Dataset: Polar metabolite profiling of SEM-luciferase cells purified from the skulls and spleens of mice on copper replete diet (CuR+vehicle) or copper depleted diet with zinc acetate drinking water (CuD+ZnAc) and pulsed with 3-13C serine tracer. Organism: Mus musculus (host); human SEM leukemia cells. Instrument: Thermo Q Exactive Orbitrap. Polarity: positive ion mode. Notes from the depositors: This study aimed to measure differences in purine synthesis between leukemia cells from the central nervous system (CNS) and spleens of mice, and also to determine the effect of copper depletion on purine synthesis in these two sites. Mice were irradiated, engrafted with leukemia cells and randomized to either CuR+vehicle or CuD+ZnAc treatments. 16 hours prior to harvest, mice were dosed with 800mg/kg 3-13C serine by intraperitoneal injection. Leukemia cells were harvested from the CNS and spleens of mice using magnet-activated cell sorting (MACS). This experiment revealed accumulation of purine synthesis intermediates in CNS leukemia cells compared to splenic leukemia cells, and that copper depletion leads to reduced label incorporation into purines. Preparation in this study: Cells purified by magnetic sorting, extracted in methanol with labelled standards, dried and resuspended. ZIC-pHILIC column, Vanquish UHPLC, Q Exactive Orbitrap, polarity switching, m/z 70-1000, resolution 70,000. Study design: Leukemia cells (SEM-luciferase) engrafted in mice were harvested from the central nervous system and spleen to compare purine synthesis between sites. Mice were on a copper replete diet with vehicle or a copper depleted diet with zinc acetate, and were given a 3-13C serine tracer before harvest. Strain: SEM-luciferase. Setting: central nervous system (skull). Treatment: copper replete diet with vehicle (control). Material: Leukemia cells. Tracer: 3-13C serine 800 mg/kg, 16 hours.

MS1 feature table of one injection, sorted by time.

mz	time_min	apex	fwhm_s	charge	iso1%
143.033	7.47	3.8e5	14	-	-
256.075	7.47	3.6e5	8	-	-
111.055	7.47	3.6e5	44	-	-
141.018	7.47	3.1e5	10	-	-
170.117	7.47	3.0e5	16	-	-
286.103	7.47	3.0e5	7	-	-
376.182	7.47	3.0e5	13	-	-
144.029	7.47	2.8e5	14	-	-
215.053	7.47	2.8e5	6	-	-
344.092	7.47	2.7e5	11	-	-
118.079	7.47	2.7e5	6	-	-
138.091	7.47	2.5e5	61	-	-
378.096	7.47	2.5e5	11	-	-
227.052	7.47	2.4e5	10	-	-
127.050	7.47	2.2e5	8	-	-
247.123	7.47	2.1e5	21	-	-
284.285	7.47	2.1e5	7	-	-
215.064	7.47	1.6e5	10	-	-
283.040	7.49	1.4e6	27	-	-
553.024	7.49	9.6e5	16	-	-
554.023	7.49	8.9e5	24	-	-
551.027	7.49	5.9e5	18	-	-
178.070	7.49	4.5e5	14	-	-
353.038	7.49	3.9e5	16	-	-
723.019	7.49	3.7e5	16	-	-
452.019	7.49	3.6e5	21	-	-
445.028	7.49	3.4e5	11	-	-
111.007	7.49	3.4e5	10	-	-
211.167	7.49	3.3e5	20	-	-
158.096	7.49	3.2e5	53	-	-
112.039	7.49	2.7e5	87	-	-
167.033	7.49	2.4e5	14	-	-
118.049	7.49	1.9e5	7	-	-
276.062	7.49	1.9e5	9	-	-
395.025	7.51	1.1e6	25	-	-
658.032	7.51	6.6e5	24	-	-
79.229	7.51	6.5e5	25	-	-
84.044	7.51	6.0e5	15	-	-
79.227	7.51	5.6e5	25	-	-
79.451	7.51	5.5e5	26	-	-
79.007	7.51	5.3e5	25	-	-
79.005	7.51	4.5e5	26	-	-
717.989	7.51	4.0e5	18	-	-
86.096	7.51	3.6e5	22	-	-
347.042	7.51	2.9e5	16	-	-
570.422	7.51	2.4e5	8	-	-
495.032	7.53	9.0e5	23	-	-
605.027	7.53	8.4e5	23	-	-
603.031	7.53	4.7e5	13	-	-
306.252	7.53	3.3e5	69	-	-
871.050	7.53	2.4e5	8	-	-
552.025	7.55	1.5e6	21	-	-
132.118	7.55	1.2e6	11	-	-
606.027	7.55	5.6e5	7	-	-
505.018	7.55	4.5e5	23	-	-
258.072	7.55	4.0e5	5	-	-
310.299	7.55	3.1e5	14	-	-
132.025	7.55	3.1e5	6	-	-
660.029	7.57	7.9e5	25	-	-
609.021	7.57	6.6e5	14	-	-
132.055	7.57	6.1e5	15	-	-
115.122	7.57	5.2e5	101	-	-
872.047	7.57	4.2e5	11	-	-
447.025	7.57	3.1e5	15	-	-
230.182	7.59	8.7e5	13	-	-
332.081	7.59	8.2e5	16	-	-
79.671	7.59	3.1e5	21	-	-
721.021	7.61	1.3e6	25	-	-
607.025	7.61	9.4e5	22	-	-
411.099	7.61	8.1e5	11	-	-
556.019	7.61	4.2e5	15	-	-
79.672	7.61	3.8e5	19	-	-
78.785	7.61	3.5e5	17	-	-
198.148	7.61	3.2e5	79	-	-
450.021	7.63	1.2e6	25	-	-
351.142	7.63	1.1e6	22	-	-
710.037	7.63	9.0e5	19	-	-
134.069	7.63	8.7e5	18	-	-
178.122	7.63	7.1e5	27	-	-
258.133	7.63	6.6e5	6	-	-
656.034	7.63	4.0e5	17	-	-
78.784	7.63	3.2e5	17	-	-
389.037	7.64	8.8e5	27	-	-
687.113	7.64	8.4e5	21	-	-
289.031	7.64	6.1e5	21	-	-
441.106	7.64	6.0e5	10	-	-
86.095	7.64	4.1e5	17	-	-
258.080	7.66	1.4e6	22	-	-
190.129	7.66	1.2e6	22	-	-
87.079	7.66	7.2e5	14	-	-
361.070	7.66	7.0e5	19	-	-
176.091	7.66	6.6e5	18	-	-
262.095	7.68	1.3e6	10	-	-
371.023	7.68	1.2e6	22	-	-
343.148	7.68	1.1e6	17	-	-
290.125	7.68	9.6e5	18	-	-
344.025	7.68	8.7e5	15	-	-
72.055	7.68	8.7e5	14	-	-
87.055	7.68	7.8e5	8	-	-
718.026	7.68	7.7e5	21	-	-
86.096	7.68	7.6e5	11	-	-
352.304	7.68	7.4e5	23	-	-
499.186	7.68	7.2e5	16	-	-
71.073	7.68	6.7e5	18	-	-
79.449	7.68	4.8e5	23	-	-
720.021	7.68	4.1e5	7	-	-
261.597	7.68	4.0e5	8	-	-
101.016	7.68	3.7e5	15	-	-
442.102	7.70	1.5e6	18	-	-
258.129	7.70	1.4e6	11	-	-
98.984	7.70	1.3e6	17	-	-
84.044	7.70	1.3e6	13	-	-
662.026	7.70	6.6e5	9	-	-
385.134	7.70	5.1e5	9	-	-
107.065	7.70	4.5e5	7	-	-
115.050	7.72	1.5e6	15	-	-
91.713	7.72	6.0e5	19	-	-
125.070	7.72	5.9e5	114	-	-
132.055	7.72	5.2e5	10	-	-
71.072	7.72	4.9e5	17	-	-
78.067	7.72	4.2e5	10	-	-
205.084	7.72	3.9e5	16	-	-
134.083	7.74	9.9e5	19	-	-
132.059	7.74	9.2e5	18	-	-
230.091	7.74	8.1e5	17	-	-
157.073	7.74	7.8e5	33	-	-
121.062	7.74	7.1e5	17	-	-
351.080	7.74	4.1e5	18	-	-
115.069	7.74	3.6e5	29	-	-
131.162	7.76	4.9e5	7	-	-
196.063	7.76	4.6e5	15	-	-
281.087	7.76	4.4e5	15	-	-
120.030	7.76	3.3e5	11	-	-
247.967	7.78	9.4e5	17	-	-
249.963	7.78	5.5e5	13	-	-
217.078	7.78	3.2e5	8	-	-
251.118	7.80	1.2e6	15	-	-
488.328	7.80	6.1e5	17	-	-
620.402	7.80	4.6e5	19	-	-
204.121	7.80	3.9e5	24	-	-
405.187	7.82	1.4e6	19	-	-
612.137	7.82	6.9e5	18	-	-
226.119	7.82	5.1e5	19	-	-
217.126	7.82	4.4e5	9	-	-
391.120	7.82	4.3e5	14	-	-
283.101	7.82	4.0e5	10	-	-
117.113	7.82	3.8e5	15	-	-
90.077	7.82	3.6e5	13	-	-
444.306	7.82	3.0e5	19	-	-
91.052	7.83	6.5e5	14	-	-
208.062	7.83	4.7e5	10	-	-
419.293	7.83	4.2e5	22	-	-
482.375	7.83	4.0e5	27	-	-
544.140	7.83	3.6e5	11	-	-
123.988	7.85	8.8e5	17	-	-
115.122	7.85	7.4e5	24	-	-
688.080	7.85	6.3e5	11	-	-
166.085	7.85	5.9e5	25	-	-
460.177	7.85	5.5e5	14	-	-
146.080	7.85	4.9e5	22	-	-
396.372	7.85	4.6e5	17	-	-
333.098	7.85	4.1e5	13	-	-
784.552	7.85	3.9e5	9	-	-
590.154	7.85	3.1e5	5	-	-
758.536	7.85	3.1e5	18	-	-
128.070	7.85	2.7e5	23	-	-
344.211	7.85	2.7e5	19	-	-
117.102	7.85	2.4e5	15	-	-
385.134	7.85	2.4e5	5	-	-
131.081	7.87	1.2e6	15	-	-
258.047	7.87	8.3e5	13	-	-
412.367	7.87	6.4e5	21	-	-
316.046	7.87	5.3e5	29	-	-
132.118	7.87	4.8e5	9	-	-
156.069	7.87	3.2e5	9	-	-
170.117	7.87	2.5e5	14	-	-
83.270	7.87	2.3e5	17	-	-
426.346	7.87	1.8e5	8	-	-
367.047	7.89	1.0e6	16	-	-
111.055	7.89	5.9e5	21	-	-
649.431	7.89	5.9e5	19	-	-
488.205	7.89	4.8e5	10	-	-
339.329	7.89	4.0e5	15	-	-
394.330	7.89	3.8e5	17	-	-
89.107	7.89	2.3e5	17	-	-
225.087	7.89	2.2e5	10	-	-
475.345	7.89	2.1e5	7	-	-
369.042	7.91	5.7e5	14	-	-
229.194	7.91	5.3e5	21	-	-
288.109	7.91	3.8e5	10	-	-
150.058	7.91	3.6e5	9	-	-
377.147	7.91	3.6e5	23	-	-
752.471	7.91	3.6e5	9	1	44
164.084	7.91	3.2e5	9	-	-
762.560	7.91	3.0e5	11	-	-
97.027	7.91	3.0e5	30	-	-
376.057	7.91	2.6e5	13	-	-
461.332	7.91	2.5e5	13	-	-
116.106	7.91	2.5e5	15	-	-
278.078	7.91	2.4e5	13	-	-
